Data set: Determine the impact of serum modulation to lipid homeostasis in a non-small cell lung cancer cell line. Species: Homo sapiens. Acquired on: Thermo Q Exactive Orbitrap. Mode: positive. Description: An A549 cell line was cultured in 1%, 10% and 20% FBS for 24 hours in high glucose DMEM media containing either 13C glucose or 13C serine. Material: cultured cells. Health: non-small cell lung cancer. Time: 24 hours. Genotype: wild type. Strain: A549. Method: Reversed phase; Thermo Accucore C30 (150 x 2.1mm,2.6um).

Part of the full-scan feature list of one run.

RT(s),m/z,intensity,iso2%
999,721.578,3.7e5,-
999,797.565,1.1e5,-
1000,720.553,4.6e5,-
1000,340.357,4.5e5,-
1000,676.527,1.9e5,-
1000,794.554,1.7e5,-
1000,833.579,9.0e5,-
1000,564.429,1.9e5,-
1000,569.382,1.2e5,-
1000,388.354,1.1e5,-
1001,700.234,1.9e5,-
1002,679.536,1.1e5,-
1003,608.464,2.0e5,-
1003,701.234,1.2e5,-
1004,776.296,3.9e5,-
1004,793.323,1.8e5,-
1004,852.550,1.6e5,-
1004,774.280,3.6e5,-
1004,798.278,2.9e5,-
1004,796.262,2.0e5,-
1004,758.284,1.7e5,-
1004,891.300,1.1e5,-
1005,791.307,3.3e5,-
1005,753.523,2.2e5,-
1006,877.634,6.3e5,15
1006,513.536,1.1e5,-
1006,854.647,1.1e5,-
1006,756.533,3.1e5,-
1006,341.100,1.7e5,-
1006,837.640,1.3e5,-
1007,715.500,1.3e5,-
1007,688.490,1.3e5,-
1007,752.519,5.0e5,-
1008,743.581,8.7e5,45
1008,389.111,1.9e5,-
1008,747.594,1.8e5,-
1008,742.537,1.8e5,-
1008,716.521,1.7e5,-
1008,755.528,6.6e5,-
1008,742.577,6.6e5,-
1008,297.082,3.4e5,-
1008,691.501,1.6e5,-
1010,663.417,3.7e5,-
1010,745.547,2.1e5,-
1010,878.566,3.5e5,26
1011,859.594,1.0e6,25
1011,695.578,7.0e5,-
1011,762.541,1.4e5,-
1011,701.597,1.3e5,-
1011,697.585,5.7e5,59
1012,693.572,6.3e5,-
1012,266.159,1.9e5,-
1013,696.582,2.8e5,-
1013,738.506,8.1e5,-
1013,741.516,6.9e5,-
1013,792.553,4.1e5,-
1013,760.488,1.3e5,-
1013,763.497,1.1e5,-
1014,796.566,1.4e5,-
1015,882.601,2.7e5,-
1015,910.539,1.0e5,-
1015,699.545,8.4e5,-
1015,703.559,4.1e5,57
1016,905.584,3.8e5,26
1016,714.504,1.7e5,-
1017,722.568,2.6e5,-
1017,628.527,1.1e5,-
1017,698.542,7.1e5,-
1017,822.581,2.6e5,-
1017,649.303,1.3e5,-
1018,632.277,1.8e5,-
1018,586.437,4.9e5,-
1018,285.184,1.3e5,-
1019,819.572,1.9e5,-
1019,662.511,1.2e5,-
1019,891.300,2.4e5,-
1020,538.161,6.8e5,-
1020,821.578,4.8e5,-
1020,503.107,2.4e5,-
1020,250.086,1.6e5,-
1020,814.538,1.1e5,-
1021,805.544,8.3e5,-
1021,818.568,4.1e5,-
1021,823.583,1.1e5,-
1021,818.508,1.1e5,-
1022,813.570,1.3e5,-
1022,797.609,2.7e5,-
1022,717.516,2.0e5,-
1022,556.172,1.4e5,-
1022,504.106,1.0e5,-
1023,743.530,3.4e5,-
1023,832.563,2.3e5,-
1024,640.586,3.9e5,-
1024,519.138,2.3e5,-
1024,715.580,1.0e6,14
1024,513.536,1.7e5,-
1024,348.201,1.6e5,-
1025,675.588,4.6e5,-
1025,692.593,1.5e5,-
1026,828.550,8.1e5,-
1026,733.586,1.4e5,-
1026,714.574,1.2e5,-
1026,738.542,4.8e5,-
1026,776.296,1.7e5,-
1026,672.553,1.3e5,-
1027,708.553,3.3e5,-
1027,798.277,1.8e5,-
1027,519.513,1.4e5,-
1028,886.613,2.2e5,-
1028,711.563,1.4e5,-
1028,248.058,1.3e5,-
1028,887.616,3.0e5,22
1028,884.606,1.8e5,-
1028,671.550,1.7e5,-
1028,675.564,1.3e5,-
1029,236.112,3.5e5,-
1029,818.277,2.5e5,56
1029,673.557,1.7e5,-
1030,885.609,4.3e5,-
1030,790.535,1.5e5,49
1030,708.496,1.1e5,-
1030,538.555,4.6e5,-
1030,624.416,3.3e5,-
1030,591.571,1.1e5,-
1031,607.390,4.5e5,-
1031,521.528,3.2e5,-
1031,760.488,1.7e5,-
1031,744.529,1.5e5,-
1032,725.575,8.5e5,-
1032,749.543,2.1e5,69
1032,763.497,1.7e5,-
1032,748.540,1.6e5,-
1032,1194.815,6.3e5,39
1032,745.530,2.5e5,-
1032,608.597,2.4e5,-
1033,734.568,6.7e5,13
1033,417.227,5.1e5,-
1033,223.063,4.5e5,-
1033,688.527,2.4e5,-
1033,232.075,1.6e5,-
1033,737.579,1.2e5,-
1033,882.600,3.7e5,-
1033,816.551,1.6e5,-
1035,720.544,1.0e6,-
1035,568.565,3.2e5,-
1035,551.539,1.2e5,-
1035,798.581,1.1e6,-
1035,693.552,5.3e5,-
1035,466.534,4.1e5,-
1035,463.130,2.0e5,-
1035,573.521,1.5e5,-
1035,638.607,1.5e5,-
1035,623.503,1.5e5,-
1035,819.559,1.4e5,-
1035,808.485,1.3e5,-
1035,254.161,1.2e5,-
1035,626.512,1.1e5,-
1036,811.497,1.1e5,-
1036,786.503,3.6e5,-
1036,789.513,3.1e5,23
1037,766.586,6.4e5,-
1037,454.337,1.4e5,-
1037,768.592,4.7e5,-
1037,406.138,1.1e5,-
1037,315.195,1.1e5,-
1038,696.495,7.1e5,13
1038,691.573,4.2e5,-
1038,770.598,2.2e5,-
1039,699.505,1.6e5,-
1039,718.478,1.1e5,-
1040,834.218,5.4e5,63
1040,778.534,4.6e5,-
1040,781.542,3.1e5,-
1040,757.594,2.1e5,-
1040,738.563,9.4e5,-
1040,769.596,6.3e5,-
1040,714.542,3.3e5,-
1040,752.579,2.9e5,-
1040,805.554,1.5e5,-
1040,800.588,1.5e5,-
1040,837.579,1.3e5,-
1041,831.559,1.0e6,20
1041,767.589,9.8e5,-
1041,839.584,2.3e5,77
1041,540.503,1.6e5,-
1041,360.362,1.1e5,-
1041,764.578,9.0e5,-
1041,753.582,5.3e5,72
1041,750.573,3.8e5,-
1041,783.512,3.0e5,36
1041,552.272,1.4e5,-
1041,790.536,1.4e5,-
1041,792.549,1.3e5,-
1041,698.359,1.1e5,-
1042,766.570,8.3e5,-
1042,732.577,8.1e5,-
1042,793.542,6.6e5,-
1042,493.471,5.1e5,-
1042,823.622,5.0e5,-
1042,753.523,4.4e5,-
1042,751.576,3.8e5,-
1042,738.597,2.3e5,-
1042,1009.826,2.3e5,-
1042,941.671,1.7e5,-
1042,832.239,1.1e5,-
1042,333.299,1.0e5,-
1043,776.578,1.1e6,-
1043,762.410,2.8e5,-
1043,739.600,2.7e5,-
1043,685.563,2.2e5,-
1043,858.578,2.0e5,-
1043,666.482,2.0e5,-
1043,1081.854,1.7e5,-
1043,1068.858,1.3e5,-
1043,343.295,1.3e5,-
1043,833.239,1.1e5,-
1043,787.525,2.1e5,-
1043,1069.860,1.7e5,-
1043,792.573,1.3e5,-
1043,338.144,1.2e5,-
1044,752.519,7.8e5,-
1044,829.552,7.1e5,-
1044,775.584,6.4e5,-
1044,822.620,6.3e5,-
1044,715.065,4.1e5,-
1044,1076.837,2.8e5,-
1044,847.633,1.8e5,-
1044,796.614,1.7e5,-
1044,1078.843,1.6e5,-
1044,276.950,1.6e5,-
1044,847.531,1.5e5,-
1044,557.407,1.1e5,-
1044,823.593,6.8e5,-
1044,737.594,6.0e5,-
1044,726.055,4.0e5,-
1044,776.557,2.5e5,-
1044,756.534,2.4e5,-
1044,848.629,2.4e5,-
1044,1065.846,1.9e5,-
1044,873.548,1.2e5,-
1044,350.326,1.1e5,-
1045,721.061,1.9e5,-
1045,267.171,1.8e5,-
1045,572.326,1.5e5,-
1045,338.216,1.4e5,-
1045,749.508,1.3e5,-
1045,468.388,1.2e5,-
1045,841.613,3.5e5,-
1045,830.555,2.8e5,-
1045,751.516,2.2e5,-
1045,774.250,2.2e5,50
1045,722.063,1.8e5,-
1045,1080.852,1.7e5,-
1045,695.629,1.2e5,-
1046,740.557,8.0e5,-
1046,742.564,3.7e5,-
1046,843.619,3.4e5,89
1046,825.598,2.9e5,-
1046,747.501,2.7e5,-
1046,623.309,1.9e5,-
1046,888.441,1.5e5,-
1047,860.605,6.4e5,-
1047,744.491,3.4e5,-
1047,840.609,3.2e5,-
1047,824.596,3.1e5,-
1047,733.625,2.3e5,-
1047,791.539,1.6e5,-
1047,501.382,1.4e5,-
1047,677.529,1.4e5,-
1047,736.546,8.1e5,-
1047,854.564,6.2e5,-
1047,842.615,2.7e5,-
1047,746.578,1.8e5,-
1047,747.581,1.6e5,-
1047,630.329,1.4e5,-
1047,594.159,1.3e5,-
1048,857.574,6.3e5,-
1048,748.584,1.6e5,-
1048,796.505,1.1e5,-
1048,343.294,1.1e5,-
1048,731.619,7.6e5,-
1048,544.456,3.2e5,-
1048,822.586,3.2e5,-
1048,676.525,2.6e5,-
1048,749.588,2.5e5,-
1048,748.504,2.3e5,-
1048,750.511,1.9e5,-
1048,762.528,1.7e5,-
1048,596.166,1.4e5,-
1049,568.533,7.4e5,-
1049,587.273,1.7e5,-
1049,240.109,1.6e5,-
1049,338.180,1.4e5,-
1049,590.227,1.2e5,-
1049,767.568,4.0e5,-
1049,249.132,1.3e5,-
1050,786.539,1.9e5,-
1050,832.238,1.5e5,-
1050,556.440,1.4e5,-
1051,793.581,2.9e5,-
1051,851.614,1.9e5,-
1051,371.325,1.3e5,-
1052,762.560,1.1e6,-
1052,820.583,6.7e5,-
1052,774.521,4.7e5,51
1052,811.286,3.9e5,-
1052,507.525,3.5e5,-
1052,661.525,1.6e5,-
1052,776.587,1.6e5,-
1052,770.507,8.1e5,-
1052,542.539,5.9e5,-
1052,760.626,4.3e5,-
1052,884.614,4.1e5,46
1052,271.311,3.6e5,-
1052,524.529,3.5e5,-
1052,779.538,3.4e5,-
1052,255.100,3.0e5,-
1052,777.531,2.8e5,-
1052,758.284,2.8e5,-
1052,825.530,2.8e5,-
1052,521.503,2.3e5,-
1052,849.607,1.8e5,-
1052,794.259,1.7e5,-
1052,816.504,1.6e5,-
1052,1114.830,1.6e5,-
1052,759.047,1.5e5,-
1052,1279.102,1.5e5,-
1052,581.502,1.3e5,-
1053,772.573,4.5e5,-
1053,745.046,3.2e5,100
1053,1297.071,2.0e5,-
1053,772.512,1.8e5,-
1053,756.038,1.8e5,-
1053,726.525,1.6e5,-
1053,1275.091,1.4e5,-
1053,773.517,9.1e5,-
1053,674.504,5.4e5,-
1053,759.641,3.1e5,-
1053,384.294,2.5e5,-
1053,536.502,2.3e5,-
1053,1300.082,2.3e5,-
1053,714.505,2.3e5,-
1053,1127.334,2.2e5,-
1053,812.493,1.6e5,-
1053,775.603,1.4e5,-
1054,771.542,7.7e5,-
1054,821.586,3.6e5,-
1054,440.321,3.2e5,-
1054,748.056,2.8e5,-
1054,749.060,2.4e5,-
1054,822.522,2.4e5,-
1054,266.159,2.0e5,-
1054,626.512,1.4e5,-
1054,242.366,1.3e5,-
1054,429.087,1.2e5,-
1054,773.550,1.0e6,81
1054,777.563,7.6e5,-
1054,523.599,2.4e5,-
1054,600.466,1.6e5,-
1055,751.570,4.1e5,-
1055,746.555,3.4e5,-
1055,1142.348,2.6e5,-
1055,848.539,1.9e5,-
1056,1140.340,2.7e5,-
1056,821.525,2.4e5,-
1056,303.143,2.3e5,-
1056,556.171,2.1e5,-
1056,769.048,1.8e5,-
1056,760.218,1.8e5,-
1056,752.556,8.2e5,-
1056,522.596,6.2e5,-
1056,779.638,4.8e5,-
1056,798.073,3.0e5,-
1056,1152.846,2.6e5,-
1056,781.645,2.1e5,-
1056,1137.330,2.0e5,-
1056,338.216,1.9e5,-
1056,572.326,1.8e5,-
1057,679.544,3.5e5,-
1057,798.588,2.7e5,-
1057,794.054,1.8e5,-
1057,1150.336,1.8e5,-
1057,775.074,1.6e5,-
1057,813.579,4.4e5,-
1057,815.585,4.3e5,-
1057,887.624,3.4e5,-
1057,770.055,3.2e5,79
1057,823.532,3.1e5,-
1057,586.306,2.7e5,-
1057,1163.843,2.3e5,-
1057,688.579,2.0e5,-
1057,681.551,1.9e5,-
1057,652.527,1.9e5,-
1057,1125.832,1.9e5,-
1057,1154.349,1.6e5,-
1057,245.246,1.2e5,-
1058,815.527,2.4e5,-
1058,1165.851,2.2e5,-
1058,776.074,1.7e5,-
1058,594.159,1.2e5,-
